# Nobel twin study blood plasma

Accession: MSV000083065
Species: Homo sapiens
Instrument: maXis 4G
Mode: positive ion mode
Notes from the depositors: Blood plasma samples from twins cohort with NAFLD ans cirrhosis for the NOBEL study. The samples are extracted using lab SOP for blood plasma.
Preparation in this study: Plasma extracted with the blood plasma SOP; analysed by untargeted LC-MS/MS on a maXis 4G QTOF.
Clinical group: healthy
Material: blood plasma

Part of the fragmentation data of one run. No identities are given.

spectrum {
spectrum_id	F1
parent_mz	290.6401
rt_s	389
80.0612 (17.6)
83.0495 (25.4)
86.0952 (24.9)
91.0529 (17.6)
95.0836 (23.3)
104.1091 (49.2)
107.0842 (19.2)
125.0006 (47.1)
151.0040 (21.8)
157.0288 (19.7)
162.9347 (18.1)
179.0489 (26.4)
184.0712 (53.9)
197.0945 (18.1)
198.0047 (19.2)
198.9560 (18.1)
205.0446 (18.1)
205.0638 (23.3)
218.1055 (21.2)
229.0780 (27.5)
233.1581 (40.9)
235.0668 (21.8)
240.1015 (71.5)
246.9890 (22.3)
248.1535 (22.3)
248.9625 (19.7)
249.1821 (100.0)
263.0117 (18.7)
}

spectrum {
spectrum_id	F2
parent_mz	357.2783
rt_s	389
81.0712 (5.3)
95.0846 (7.7)
107.0830 (6.0)
135.1160 (5.1)
145.1009 (6.5)
147.1219 (7.5)
149.1328 (5.8)
155.1010 (5.6)
161.1318 (13.6)
171.1156 (6.0)
173.1357 (4.4)
175.1455 (6.4)
181.1241 (6.5)
185.1322 (4.6)
187.1497 (4.3)
190.1694 (6.2)
195.1401 (5.2)
201.1639 (4.8)
215.1809 (10.9)
216.1812 (7.8)
221.1472 (4.5)
243.2096 (6.2)
249.1821 (5.8)
261.1834 (10.5)
276.2068 (4.4)
328.1068 (4.6)
339.2672 (6.7)
357.2805 (100.0)
}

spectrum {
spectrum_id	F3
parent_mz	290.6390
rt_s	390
85.1010 (15.7)
86.0957 (27.8)
104.1090 (12.2)
125.0008 (14.5)
136.9400 (18.4)
153.1592 (12.2)
163.0183 (20.4)
166.0645 (14.1)
175.0752 (16.9)
180.0372 (15.7)
181.9606 (13.7)
184.0825 (18.0)
185.0778 (11.8)
211.0235 (19.2)
211.0639 (9.8)
233.1567 (15.3)
240.1000 (39.2)
245.0813 (15.3)
249.1055 (11.8)
249.1839 (100.0)
250.0177 (13.7)
250.1901 (12.2)
251.0965 (9.8)
252.1326 (18.8)
271.1656 (13.7)
275.2086 (19.6)
283.9234 (12.2)
}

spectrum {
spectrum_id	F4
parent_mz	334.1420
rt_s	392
98.9713 (4.6)
117.0672 (4.7)
123.0787 (4.0)
129.0696 (5.3)
166.0952 (4.7)
174.1345 (2.8)
176.9413 (2.2)
179.0991 (4.3)
180.1106 (4.1)
184.0863 (3.0)
196.8524 (3.1)
197.9872 (5.1)
211.1111 (3.2)
214.1048 (3.2)
228.9872 (5.3)
240.9359 (4.9)
242.1046 (4.2)
249.1835 (4.3)
278.0299 (5.1)
284.1050 (2.5)
285.1732 (3.0)
301.9593 (3.3)
309.0480 (4.2)
314.0850 (1.6)
315.2166 (4.0)
334.1432 (100.0)
}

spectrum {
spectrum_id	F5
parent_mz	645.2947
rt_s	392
104.1063 (10.3)
334.1428 (100.0)
335.1442 (22.3)
335.2187 (4.4)
336.1529 (11.5)
337.1073 (6.1)
352.1555 (7.0)
614.2257 (5.9)
}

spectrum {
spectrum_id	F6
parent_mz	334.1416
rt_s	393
81.0679 (4.0)
149.1220 (5.9)
168.8705 (2.4)
172.0821 (2.5)
201.1311 (2.6)
210.1421 (3.9)
248.1408 (4.7)
252.1274 (4.0)
265.1283 (3.8)
291.1662 (3.5)
297.0341 (6.5)
301.1536 (3.1)
315.2263 (3.8)
331.9535 (3.3)
334.1435 (100.0)
}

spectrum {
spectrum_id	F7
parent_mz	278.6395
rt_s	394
86.0947 (17.8)
95.0485 (10.6)
95.0835 (19.1)
104.1080 (54.0)
112.9884 (18.3)
118.9229 (21.7)
123.0803 (11.6)
124.9945 (16.5)
131.0030 (11.9)
133.0645 (14.7)
136.9326 (12.9)
139.0363 (22.0)
144.9332 (11.4)
158.0392 (10.9)
159.0054 (12.4)
162.9457 (15.2)
172.9506 (12.7)
180.9593 (20.9)
181.0252 (15.0)
184.0724 (100.0)
197.1348 (10.6)
198.9656 (18.9)
207.1108 (11.1)
226.0137 (10.9)
228.9820 (11.4)
240.0995 (27.1)
264.9613 (10.9)
}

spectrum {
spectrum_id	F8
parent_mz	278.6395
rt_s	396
84.9586 (57.8)
86.0981 (84.5)
95.0850 (42.3)
104.1079 (97.2)
112.9906 (87.3)
115.0519 (39.4)
118.9225 (53.5)
120.9325 (16.9)
129.0662 (46.5)
162.9507 (100.0)
172.9562 (32.4)
173.1571 (40.8)
180.9543 (31.0)
184.0699 (73.2)
197.0518 (56.3)
199.9742 (39.4)
218.1260 (87.3)
225.1371 (33.8)
226.0176 (33.8)
226.1060 (49.3)
228.9776 (49.3)
229.1119 (56.3)
239.1365 (43.7)
240.1086 (63.4)
259.0839 (33.8)
261.9095 (35.2)
272.1384 (47.9)
277.1370 (87.3)
}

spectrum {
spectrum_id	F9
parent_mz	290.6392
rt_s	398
79.0520 (20.2)
81.0693 (12.6)
86.0967 (27.7)
95.0864 (20.2)
103.0076 (12.6)
104.1061 (100.0)
105.0670 (21.1)
112.9900 (50.3)
118.9198 (17.2)
121.0957 (12.6)
124.9982 (16.9)
135.0155 (15.4)
136.9293 (58.2)
138.1387 (13.3)
139.0117 (15.7)
139.0280 (13.5)
159.1146 (13.0)
162.9472 (27.1)
180.9535 (14.2)
184.0725 (94.9)
192.9513 (15.7)
210.9660 (20.5)
216.9771 (25.0)
226.0123 (17.2)
228.9773 (38.0)
240.0968 (58.4)
244.0260 (13.3)
261.0936 (13.9)
}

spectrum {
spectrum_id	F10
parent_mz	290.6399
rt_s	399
87.0933 (25.2)
104.1077 (44.7)
109.0996 (35.0)
112.9889 (95.2)
118.9171 (33.0)
133.1025 (36.9)
138.9262 (30.1)
151.1413 (57.3)
155.0349 (36.9)
159.1221 (32.0)
162.9443 (22.3)
163.0235 (38.8)
165.0449 (29.1)
180.9588 (37.9)
184.0689 (100.0)
190.0842 (17.5)
192.9547 (22.3)
205.0564 (28.1)
208.0057 (29.1)
215.0231 (35.9)
240.1077 (53.4)
247.9710 (20.4)
260.9805 (21.4)
266.0488 (29.1)
}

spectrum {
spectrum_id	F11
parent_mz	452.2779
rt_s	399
83.0848 (11.1)
86.0960 (12.1)
104.1075 (57.6)
107.0868 (12.4)
112.1092 (9.9)
140.0711 (21.4)
155.0102 (10.2)
163.0730 (9.6)
181.1180 (11.5)
184.0728 (31.0)
240.1663 (10.2)
258.2269 (9.6)
261.1487 (10.8)
280.2686 (26.0)
305.1926 (9.9)
311.2543 (100.0)
311.9952 (9.9)
312.2748 (19.8)
334.2187 (9.9)
340.1079 (9.9)
368.0972 (11.1)
391.2266 (14.6)
395.0242 (11.1)
427.7791 (9.6)
434.2723 (26.6)
441.1720 (10.8)
449.2858 (11.5)
452.2813 (92.6)
}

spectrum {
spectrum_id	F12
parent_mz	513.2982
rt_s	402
86.0973 (7.0)
104.1069 (100.0)
124.9984 (4.7)
146.9825 (16.6)
162.9465 (7.1)
184.0732 (28.5)
212.0529 (5.4)
217.0354 (4.2)
311.2587 (18.9)
457.2329 (81.9)
458.2347 (17.7)
477.3262 (7.9)
511.2592 (5.6)
511.3275 (7.3)
513.2979 (40.2)
}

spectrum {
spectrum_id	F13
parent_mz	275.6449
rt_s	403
81.0708 (100.0)
109.1064 (67.3)
125.0005 (55.8)
137.1346 (61.5)
146.9763 (53.8)
149.1354 (78.8)
162.9496 (57.7)
167.0498 (67.3)
172.8795 (51.9)
185.0793 (38.5)
196.9309 (53.8)
205.0628 (40.4)
209.9355 (46.1)
210.0425 (57.7)
215.9435 (71.1)
228.9799 (44.2)
229.0603 (76.9)
240.0846 (55.8)
247.0582 (46.1)
247.9915 (50.0)
250.9395 (78.8)
255.0863 (53.8)
256.0044 (57.7)
256.2580 (50.0)
257.0065 (50.0)
259.9883 (42.3)
267.1410 (90.4)
274.0866 (53.8)
}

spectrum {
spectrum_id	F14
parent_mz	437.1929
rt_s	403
119.0829 (9.0)
135.1148 (10.9)
147.1158 (19.7)
153.1265 (9.0)
171.1182 (11.7)
184.0728 (20.8)
189.1657 (9.3)
191.1534 (9.0)
193.1227 (14.2)
201.1621 (10.4)
213.1685 (13.1)
228.1787 (10.4)
243.1835 (12.6)
277.0949 (13.9)
300.9371 (11.2)
302.7884 (9.6)
328.0655 (12.6)
341.2885 (14.5)
342.2894 (12.0)
378.6871 (12.0)
404.7211 (9.8)
416.2830 (9.3)
416.3184 (10.7)
417.3231 (15.6)
417.3554 (20.2)
435.1729 (11.5)
435.2972 (10.1)
437.1991 (100.0)
}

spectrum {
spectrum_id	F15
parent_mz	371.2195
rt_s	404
85.0280 (71.1)
95.0839 (16.6)
109.0250 (12.9)
109.1030 (16.9)
119.0788 (11.6)
123.9697 (10.7)
129.0510 (11.9)
136.9352 (11.0)
141.0928 (12.5)
144.1048 (11.9)
208.8561 (10.3)
216.9807 (16.9)
221.1873 (11.6)
254.0476 (11.6)
259.0405 (10.3)
275.1288 (11.6)
276.0508 (13.8)
284.9026 (13.2)
312.1551 (9.7)
313.2310 (38.9)
314.9763 (11.6)
323.1983 (21.0)
328.1285 (20.7)
329.1607 (11.0)
335.2643 (13.5)
353.1247 (12.9)
369.2318 (16.3)
371.2219 (100.0)
}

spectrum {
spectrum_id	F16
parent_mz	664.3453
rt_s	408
122.0586 (47.1)
130.0691 (24.7)
152.0661 (22.0)
182.9969 (18.9)
188.0924 (44.0)
220.0388 (25.9)
256.1693 (17.0)
267.0860 (15.4)
276.9352 (20.1)
298.1284 (16.6)
337.2332 (17.4)
347.1764 (46.3)
351.2087 (19.3)
361.2716 (75.7)
497.1518 (15.8)
522.2514 (17.4)
562.2867 (29.0)
573.4263 (17.0)
580.2988 (83.4)
605.3838 (16.6)
609.5430 (18.2)
622.3663 (17.0)
628.3184 (38.6)
646.3271 (44.0)
647.3508 (54.1)
660.1553 (20.1)
662.3353 (22.4)
664.3495 (100.0)
}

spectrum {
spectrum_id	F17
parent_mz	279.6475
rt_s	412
81.0691 (8.4)
86.0957 (30.6)
104.1071 (29.5)
112.9901 (13.0)
118.9197 (15.4)
124.9990 (40.5)
135.9238 (9.1)
136.9308 (11.9)
143.0365 (4.4)
149.0242 (4.1)
162.9470 (18.5)
166.0629 (13.2)
167.0452 (5.3)
180.9577 (15.9)
181.0252 (11.2)
184.0739 (100.0)
192.9560 (9.1)
198.9699 (22.1)
226.0188 (4.1)
240.0998 (90.0)
241.1050 (7.1)
258.0473 (4.6)
}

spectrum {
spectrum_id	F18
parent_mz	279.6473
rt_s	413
82.9790 (8.1)
86.0974 (9.6)
104.1068 (49.5)
112.9890 (19.6)
118.9196 (46.9)
124.9992 (47.7)
125.1235 (8.6)
130.9955 (13.2)
131.0105 (9.4)
133.0661 (11.0)
136.9323 (34.2)
139.0306 (10.6)
143.0057 (11.2)
158.0412 (12.4)
162.9482 (16.7)
166.0629 (16.1)
178.0767 (10.6)
180.9588 (33.4)
181.0224 (24.8)
184.0744 (100.0)
210.9681 (11.8)
224.1049 (8.3)
228.9761 (25.7)
233.1294 (8.6)
240.0992 (93.5)
241.0031 (14.9)
258.0411 (13.0)
259.7812 (11.2)
}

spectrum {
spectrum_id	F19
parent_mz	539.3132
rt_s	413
86.0961 (6.0)
124.9997 (11.9)
146.9810 (10.8)
184.0733 (100.0)
337.2722 (7.2)
483.2479 (7.3)
539.3179 (4.7)
}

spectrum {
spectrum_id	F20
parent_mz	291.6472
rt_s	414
86.0964 (14.8)
93.0716 (4.7)
104.1075 (10.1)
112.9902 (6.9)
118.9191 (5.3)
124.9996 (17.4)
136.9330 (9.7)
143.0052 (4.3)
161.0967 (5.7)
162.9459 (4.8)
166.0635 (12.8)
175.1125 (4.6)
180.9575 (11.6)
181.0226 (11.3)
184.0737 (41.2)
185.0750 (4.7)
198.9702 (6.2)
208.0029 (4.6)
210.9610 (5.9)
233.1539 (13.5)
234.1531 (4.6)
240.0979 (24.7)
249.1860 (100.0)
250.1910 (21.0)
253.1022 (4.2)
258.0393 (4.9)
283.1440 (4.2)
}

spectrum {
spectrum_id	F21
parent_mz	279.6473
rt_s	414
81.0733 (17.5)
95.0861 (14.6)
97.0626 (17.5)
99.0793 (12.6)
101.0637 (22.4)
104.1060 (15.0)
105.0023 (15.0)
109.1009 (17.1)
112.9898 (14.6)
118.9164 (20.7)
136.9310 (12.6)
139.1128 (18.3)
151.0158 (17.1)
154.9402 (38.2)
162.9434 (22.8)
171.0335 (23.6)
181.0546 (13.8)
181.0800 (14.6)
184.0728 (28.1)
185.0729 (12.6)
192.9545 (13.4)
204.1273 (12.2)
207.1364 (12.2)
223.1696 (17.9)
225.1074 (11.0)
240.0992 (100.0)
242.1041 (15.4)
262.1859 (15.9)
}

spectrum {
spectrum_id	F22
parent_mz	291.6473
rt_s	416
104.1067 (42.3)
105.0674 (38.1)
105.1086 (36.1)
112.9917 (31.9)
122.0577 (38.1)
123.0397 (19.6)
124.9943 (81.4)
136.9318 (30.9)
139.0310 (29.9)
154.9440 (25.8)
162.9478 (62.9)
174.9486 (39.2)
179.1498 (51.5)
179.2230 (18.6)
184.0729 (38.1)
187.1084 (25.8)
190.9624 (29.9)
199.1190 (37.1)
201.9800 (37.1)
204.9881 (38.1)
205.1145 (25.8)
213.0308 (40.2)
240.0955 (49.5)
249.1762 (100.0)
250.0474 (45.4)
250.1052 (40.2)
258.0403 (29.9)
259.1999 (20.6)
}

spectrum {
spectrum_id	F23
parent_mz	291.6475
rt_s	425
79.0531 (30.1)
80.0580 (35.0)
86.0873 (35.0)
91.0540 (36.9)
97.0961 (40.8)
104.1065 (76.7)
112.9899 (88.3)
116.9869 (36.9)
119.0892 (33.0)
125.0001 (38.8)
133.1015 (30.1)
136.9941 (39.8)
137.0623 (42.7)
142.0719 (37.9)
142.9887 (36.9)
173.0270 (42.7)
176.1435 (31.1)
179.0207 (35.0)
180.9581 (82.5)
184.0742 (100.0)
198.9658 (35.9)
219.1744 (60.2)
237.9782 (37.9)
249.1911 (36.9)
273.0016 (34.0)
281.1559 (33.0)
282.9665 (32.0)
289.2108 (32.0)
}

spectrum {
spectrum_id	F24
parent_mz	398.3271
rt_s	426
85.0290 (19.7)
86.0307 (2.7)
102.0930 (1.8)
111.0865 (2.1)
121.0616 (1.6)
121.0990 (2.0)
125.0958 (1.9)
143.9504 (1.6)
144.1031 (7.2)
149.0573 (2.3)
163.1153 (3.2)
175.1001 (3.9)
219.2134 (2.3)
231.1230 (2.2)
240.2392 (1.8)
243.1431 (2.2)
263.1658 (2.1)
283.1897 (1.6)
311.2051 (1.6)
323.1432 (1.7)
339.2465 (7.5)
355.0365 (1.6)
373.9583 (1.7)
379.3200 (1.8)
386.6590 (1.6)
393.9555 (1.7)
396.2252 (1.5)
398.3281 (100.0)
}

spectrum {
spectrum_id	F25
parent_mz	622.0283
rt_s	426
104.1107 (3.6)
186.9562 (5.0)
222.9745 (3.4)
227.9288 (4.3)
228.9767 (4.5)
245.9373 (9.1)
246.9143 (4.7)
247.9418 (4.1)
267.9379 (5.1)
269.9396 (6.2)
274.9305 (3.1)
329.9637 (3.1)
331.9607 (6.8)
336.9437 (3.0)
349.9597 (3.6)
351.9551 (4.3)
363.2921 (10.0)
373.9689 (3.2)
413.9597 (4.3)
455.9830 (4.1)
475.9960 (6.2)
477.7435 (3.2)
518.3041 (3.1)
539.9980 (12.5)
567.4162 (3.0)
574.2731 (3.1)
584.7680 (3.4)
622.0314 (100.0)
}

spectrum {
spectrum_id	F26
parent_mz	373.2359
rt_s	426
111.0433 (3.9)
117.0705 (11.2)
130.0874 (4.5)
173.0959 (3.6)
179.0680 (6.2)
184.0733 (3.6)
201.1362 (5.5)
220.1417 (4.6)
220.9285 (5.8)
224.9338 (4.6)
236.9858 (3.7)
249.1240 (5.2)
271.0996 (5.2)
277.1693 (9.5)
282.2792 (3.7)
289.1724 (5.7)
295.1985 (3.9)
313.1998 (3.5)
325.2128 (8.0)
331.3033 (8.6)
349.3046 (4.1)
355.2226 (3.9)
356.2763 (4.1)
356.6624 (5.9)
371.2061 (7.0)
371.2924 (3.5)
371.3229 (5.8)
373.2391 (100.0)
}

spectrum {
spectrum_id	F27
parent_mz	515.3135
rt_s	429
86.0955 (6.5)
104.1068 (34.8)
125.0001 (14.0)
146.9813 (43.8)
184.0729 (100.0)
313.2753 (47.2)
314.2754 (8.5)
459.2466 (36.5)
460.2485 (6.1)
502.3286 (6.3)
512.3677 (5.6)
515.3114 (24.8)
}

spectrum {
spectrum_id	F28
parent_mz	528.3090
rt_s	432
81.0750 (3.7)
95.0854 (8.8)
105.1078 (3.4)
144.0937 (5.6)
146.9848 (3.4)
157.1010 (3.5)
158.9191 (3.9)
159.1182 (5.0)
173.0210 (5.4)
183.0709 (5.4)
201.1696 (3.4)
214.0881 (3.7)
216.0597 (5.2)
278.1390 (3.4)
313.2785 (5.9)
356.2940 (7.8)
361.2880 (3.6)
387.2909 (82.4)
388.2886 (10.2)
445.1856 (3.5)
449.1937 (4.7)
485.2709 (4.7)
510.2950 (24.0)
511.2913 (6.5)
511.3304 (5.1)
513.3653 (3.4)
526.3408 (7.8)
528.3115 (100.0)
}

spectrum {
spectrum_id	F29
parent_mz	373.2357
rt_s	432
77.0032 (1.5)
79.0519 (1.9)
81.0688 (1.8)
94.0311 (1.5)
95.0103 (1.9)
105.0675 (2.7)
131.0887 (1.5)
132.0630 (1.3)
133.1021 (1.5)
136.9325 (1.9)
158.2075 (1.9)
161.0925 (1.4)
171.1210 (1.6)
184.0732 (2.2)
195.1767 (1.5)
213.0274 (1.5)
226.1595 (2.1)
229.1981 (1.9)
247.1263 (1.5)
281.2370 (1.9)
323.1306 (1.7)
332.2596 (1.5)
345.1875 (2.3)
353.2014 (1.5)
353.2415 (1.5)
356.2272 (2.0)
371.2260 (10.5)
373.2368 (100.0)
}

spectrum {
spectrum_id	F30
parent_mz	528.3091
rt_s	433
104.1025 (12.3)
113.0952 (6.0)
131.0731 (6.1)
136.9326 (9.7)
145.1014 (6.1)
154.9422 (8.4)
173.0224 (6.2)
181.1218 (8.7)
184.0733 (8.3)
199.1484 (11.6)
205.1237 (6.4)
228.9759 (9.3)
331.6513 (6.0)
356.3004 (7.6)
357.2835 (11.0)
368.2578 (7.1)
370.1397 (6.2)
375.2687 (7.8)
380.8573 (6.0)
387.2912 (52.2)
388.2924 (32.7)
449.1963 (9.3)
473.2573 (6.7)
500.7747 (6.0)
510.2937 (21.0)
511.3060 (28.3)
526.3494 (16.0)
528.3126 (100.0)
}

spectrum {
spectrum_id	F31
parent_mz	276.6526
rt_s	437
85.1022 (27.4)
105.1095 (27.4)
112.9918 (31.4)
120.9165 (11.8)
121.0227 (33.3)
167.0194 (20.3)
180.9600 (43.8)
184.0718 (100.0)
214.9642 (15.7)
216.9092 (12.4)
221.1073 (12.4)
254.9901 (15.0)
273.0146 (21.6)
}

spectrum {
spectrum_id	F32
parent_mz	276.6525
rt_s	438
85.0996 (26.6)
104.1060 (66.4)
112.9842 (49.2)
136.9333 (24.2)
138.8417 (8.6)
151.0132 (28.1)
158.9326 (20.3)
162.9470 (39.1)
166.0613 (39.8)
169.9055 (21.1)
180.9491 (25.8)
184.0724 (100.0)
240.1083 (28.9)
242.1667 (31.2)
252.9544 (12.5)
261.1179 (15.6)
268.1539 (25.0)
}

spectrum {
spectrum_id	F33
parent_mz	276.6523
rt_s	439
81.0670 (37.0)
87.0446 (37.8)
88.0762 (37.8)
104.1082 (53.6)
109.1038 (28.3)
112.9913 (57.5)
118.9210 (33.9)
130.0164 (27.6)
136.9317 (25.2)
164.9805 (27.6)
170.9086 (18.9)
172.9536 (19.7)
180.9561 (53.6)
181.0255 (29.9)
184.0710 (100.0)
202.9783 (21.3)
207.9444 (17.3)
209.1553 (33.9)
215.1217 (24.4)
219.0909 (22.0)
220.0766 (21.3)
237.9890 (33.9)
241.9646 (29.1)
254.9955 (35.4)
256.0011 (29.9)
258.0476 (37.0)
270.9582 (26.0)
274.0257 (42.5)
}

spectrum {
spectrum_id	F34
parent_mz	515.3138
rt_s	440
86.0951 (15.6)
104.1069 (79.8)
146.9819 (23.1)
184.0726 (12.8)
240.1022 (4.9)
313.2721 (21.3)
314.2787 (5.8)
459.2483 (100.0)
460.2531 (22.2)
478.3265 (6.3)
515.3138 (32.6)
}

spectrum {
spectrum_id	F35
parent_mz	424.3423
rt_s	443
85.0283 (25.0)
86.0305 (2.5)
86.0931 (2.7)
109.1004 (2.7)
125.0035 (3.5)
144.1029 (2.1)
149.0209 (2.3)
152.1548 (3.0)
165.1680 (2.5)
182.0126 (2.1)
190.9809 (2.3)
191.1443 (2.9)
195.1831 (2.7)
240.1475 (2.0)
254.0861 (2.2)
267.1573 (2.4)
281.1672 (4.5)
284.0040 (3.2)
290.1395 (3.5)
293.1503 (2.4)
341.2459 (2.1)
343.1623 (2.4)
368.2170 (2.3)
398.7033 (2.6)
405.3630 (2.4)
415.2441 (2.1)
422.7560 (3.0)
424.3440 (100.0)
}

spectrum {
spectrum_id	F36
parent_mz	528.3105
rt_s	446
81.0714 (23.1)
119.0816 (21.9)
184.0737 (100.0)
185.0783 (31.9)
186.0782 (24.4)
187.0843 (25.6)
193.1104 (26.9)
245.0835 (43.1)
266.1978 (28.1)
297.2462 (50.6)
339.2948 (26.3)
345.2938 (27.5)
387.2891 (85.0)
388.2954 (50.6)
395.1580 (40.0)
407.2286 (29.4)
418.1806 (32.5)
419.1901 (23.1)
448.3077 (22.5)
460.2431 (28.8)
462.2238 (30.0)
469.1564 (23.8)
479.3253 (21.9)
503.1848 (25.6)
510.2885 (56.9)
518.3267 (57.5)
525.2498 (23.1)
525.3597 (62.5)
}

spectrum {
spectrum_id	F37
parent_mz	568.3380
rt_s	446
86.0951 (6.2)
104.1067 (94.9)
124.0433 (6.2)
136.1185 (6.2)
146.9817 (8.2)
151.1568 (8.2)
184.0732 (100.0)
192.9589 (5.8)
198.9652 (5.7)
276.0947 (7.7)
278.0354 (7.5)
304.9523 (8.9)
307.2765 (7.3)
322.2354 (6.6)
339.1601 (8.8)
345.1540 (6.9)
345.2039 (6.0)
379.1825 (6.2)
403.7694 (6.2)
438.1934 (5.8)
459.2377 (6.0)
496.2856 (5.8)
509.2666 (24.8)
510.2627 (10.9)
561.8500 (6.6)
565.3331 (5.8)
566.3101 (6.8)
568.3443 (54.0)
}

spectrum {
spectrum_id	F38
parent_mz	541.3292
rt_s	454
86.0952 (12.0)
104.1068 (78.5)
105.1101 (4.4)
146.9829 (18.6)
162.9463 (4.2)
184.0751 (7.3)
339.2886 (10.9)
485.2636 (100.0)
486.2666 (18.2)
504.3449 (5.7)
538.3424 (22.6)
539.3445 (6.4)
541.3286 (54.4)
}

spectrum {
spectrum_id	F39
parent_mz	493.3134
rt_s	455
104.1071 (9.5)
124.9999 (3.3)
184.0732 (35.8)
259.1189 (1.7)
313.2719 (1.6)
478.3293 (1.9)
493.3142 (100.0)
}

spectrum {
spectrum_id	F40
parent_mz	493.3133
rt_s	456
104.1077 (18.5)
124.9998 (13.2)
184.0737 (69.9)
185.0794 (5.0)
313.2775 (5.3)
359.7064 (3.5)
478.3276 (5.3)
493.3141 (100.0)
}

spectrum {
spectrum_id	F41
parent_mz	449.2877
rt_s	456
86.0969 (7.7)
119.0831 (3.0)
121.0985 (3.1)
127.0312 (3.1)
136.9318 (3.1)
155.0830 (3.5)
185.1189 (3.1)
188.9951 (3.6)
189.1646 (3.3)
199.0970 (4.6)
205.1505 (3.2)
210.8992 (3.8)
270.8199 (4.0)
293.2168 (3.1)
321.0183 (3.8)
387.3224 (6.9)
389.7828 (3.1)
394.3132 (3.7)
401.1397 (3.3)
402.3363 (5.0)
403.6611 (3.8)
405.3351 (3.2)
428.4951 (3.1)
429.3263 (7.2)
442.3120 (3.2)
447.2928 (3.1)
447.3457 (13.7)
449.2868 (100.0)
}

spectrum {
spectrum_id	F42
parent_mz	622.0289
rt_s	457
91.0507 (4.0)
104.1094 (9.8)
133.0898 (5.7)
170.9669 (4.8)
184.0679 (8.6)
196.0364 (3.6)
227.9246 (7.6)
232.9259 (3.9)
267.9337 (3.6)
277.2312 (8.0)
290.9226 (6.4)
294.9388 (4.0)
311.9511 (3.8)
338.6712 (4.7)
353.9594 (3.8)
443.2686 (5.3)
477.9746 (5.9)
478.0028 (6.1)
508.2037 (4.2)
539.9974 (10.6)
553.7380 (3.8)
559.2757 (4.1)
603.4099 (3.7)
618.3664 (6.2)
619.3581 (6.9)
619.3864 (5.9)
620.4426 (14.8)
622.0287 (100.0)
}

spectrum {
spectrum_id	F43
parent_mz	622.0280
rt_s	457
104.1066 (6.9)
105.1124 (4.6)
186.9667 (4.3)
212.9130 (3.5)
225.9254 (4.3)
229.9218 (5.7)
244.9238 (4.7)
248.9137 (7.7)
258.8430 (3.7)
265.1450 (4.2)
282.9815 (4.2)
287.9452 (14.4)
289.9445 (6.0)
301.1353 (3.6)
334.9330 (4.1)
335.1514 (3.9)
340.1801 (4.0)
446.2664 (3.4)
477.9902 (4.9)
480.2899 (4.0)
539.9999 (10.6)
540.4539 (3.5)
543.2871 (3.5)
558.0078 (5.0)
575.8123 (4.0)
603.4011 (3.8)
620.4236 (8.4)
622.0270 (100.0)
}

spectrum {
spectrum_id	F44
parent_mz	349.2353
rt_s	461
132.9784 (8.9)
136.9319 (6.8)
149.0550 (6.6)
157.0679 (9.7)
165.1236 (7.9)
168.9273 (8.7)
182.1085 (10.3)
184.0721 (5.3)
184.2233 (4.5)
189.1637 (7.4)
209.1194 (6.1)
217.1202 (13.2)
232.9181 (8.7)
237.2695 (8.7)
243.1069 (10.5)
247.0374 (7.6)
263.1561 (6.3)
269.0196 (5.8)
273.1842 (9.7)
293.1627 (15.3)
295.2253 (9.2)
300.9052 (5.5)
301.2178 (9.7)
303.1872 (4.5)
329.2906 (5.5)
330.1814 (5.8)
347.1788 (15.3)
349.2362 (100.0)
}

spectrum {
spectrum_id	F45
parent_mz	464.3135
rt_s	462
84.0807 (2.8)
93.0703 (1.7)
95.0853 (1.7)
135.1190 (2.0)
142.0274 (3.2)
155.0093 (2.6)
173.0252 (2.2)
198.0507 (2.6)
292.2991 (36.8)
293.3062 (9.6)
310.3113 (20.2)
311.3098 (2.9)
390.2748 (6.4)
446.3059 (11.4)
447.3022 (2.6)
464.3156 (100.0)
}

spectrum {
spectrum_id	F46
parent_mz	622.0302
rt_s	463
104.1033 (4.0)
119.0826 (4.4)
151.1137 (3.9)
155.0092 (3.7)
169.0827 (4.9)
179.0338 (4.2)
186.9644 (3.8)
196.0072 (3.9)
199.0929 (4.3)
202.8499 (4.8)
204.9743 (5.1)
229.9194 (9.2)
247.9324 (5.4)
267.9496 (5.1)
288.9299 (5.5)
299.1397 (5.8)
351.9587 (3.9)
378.0076 (3.9)
385.6610 (4.8)
393.1864 (4.8)
393.9792 (4.6)
436.1543 (3.9)
473.2605 (4.4)
475.9872 (4.7)
524.5228 (3.8)
539.9998 (9.3)
541.0118 (6.1)
622.0281 (100.0)
}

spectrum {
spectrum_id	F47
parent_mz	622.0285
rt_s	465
107.9365 (3.5)
164.9621 (2.7)
184.0751 (13.1)
227.9254 (3.6)
229.9205 (3.9)
254.9140 (3.3)
265.9466 (4.4)
267.9438 (2.8)
275.8281 (3.0)
277.2238 (3.3)
286.9422 (2.8)
289.9441 (3.9)
309.9525 (3.5)
331.9545 (8.6)
332.2260 (2.8)
349.1594 (2.8)
351.9675 (3.5)
365.3116 (6.9)
373.1546 (3.3)
415.9640 (5.5)
433.7681 (2.7)
475.9889 (6.3)
526.7722 (3.1)
540.0192 (7.1)
558.0170 (4.1)
605.3093 (2.8)
619.4509 (4.9)
622.0265 (100.0)
}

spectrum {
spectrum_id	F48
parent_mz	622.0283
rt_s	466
104.1074 (12.4)
130.0503 (3.5)
179.9734 (4.3)
184.0738 (16.6)
187.0289 (3.6)
209.1103 (6.3)
226.9252 (3.9)
229.9294 (4.2)
265.9376 (4.6)
267.9325 (3.6)
269.9347 (4.9)
274.9366 (5.8)
303.1289 (3.7)
331.9576 (4.5)
333.1484 (4.0)
351.0190 (4.2)
353.1801 (3.6)
393.9752 (5.5)
395.9638 (3.8)
411.9786 (3.8)
423.2624 (3.6)
475.9917 (5.4)
478.0483 (3.7)
540.0069 (4.6)
558.0185 (6.4)
584.4808 (3.5)
587.1826 (4.2)
622.0288 (100.0)
}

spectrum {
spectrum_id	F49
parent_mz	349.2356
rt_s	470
86.0933 (7.6)
105.0666 (7.8)
129.0237 (6.9)
140.0801 (12.8)
151.1101 (9.6)
177.0043 (7.1)
185.0755 (7.8)
195.1334 (7.8)
206.1234 (7.6)
211.0622 (6.9)
235.0714 (9.8)
250.9471 (6.6)
256.2656 (7.1)
264.2739 (6.6)
269.9803 (8.0)
291.2279 (6.6)
293.6877 (10.1)
297.1955 (8.0)
304.1300 (7.3)
315.2281 (9.2)
324.9139 (7.8)
326.0274 (8.0)
329.0605 (8.5)
342.9994 (6.9)
343.7878 (7.8)
347.1423 (8.2)
347.2567 (14.9)
349.2385 (100.0)
}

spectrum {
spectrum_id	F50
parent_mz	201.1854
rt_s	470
87.0442 (11.5)
89.0588 (25.0)
103.0739 (9.1)
115.0795 (7.9)
129.9882 (8.1)
133.0275 (3.7)
134.0051 (4.0)
135.9645 (3.2)
137.9659 (5.2)
141.0317 (6.6)
141.9366 (7.1)
141.9583 (4.9)
145.1273 (4.7)
146.9605 (9.3)
147.0345 (5.7)
153.9699 (4.7)
154.1132 (5.7)
156.0607 (5.6)
177.9775 (2.9)
182.9608 (7.8)
186.0686 (3.7)
189.1017 (7.1)
201.1877 (100.0)
}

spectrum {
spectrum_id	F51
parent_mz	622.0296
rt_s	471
125.9906 (4.5)
184.0764 (5.1)
212.9151 (5.7)
220.9977 (4.6)
229.9244 (5.0)
246.9178 (5.4)
247.9320 (7.3)
254.9241 (7.7)
277.1793 (4.3)
301.1433 (13.5)
302.1454 (4.3)
309.9545 (4.1)
329.2459 (4.5)
331.9416 (4.3)
334.1365 (4.5)
338.2569 (4.6)
341.2289 (3.9)
341.6909 (4.8)
351.9533 (10.1)
352.9600 (4.7)
384.2700 (4.6)
404.1908 (4.8)
427.3496 (5.0)
469.7074 (4.7)
540.0162 (23.2)
604.3976 (5.9)
620.5273 (4.2)
622.0306 (100.0)
}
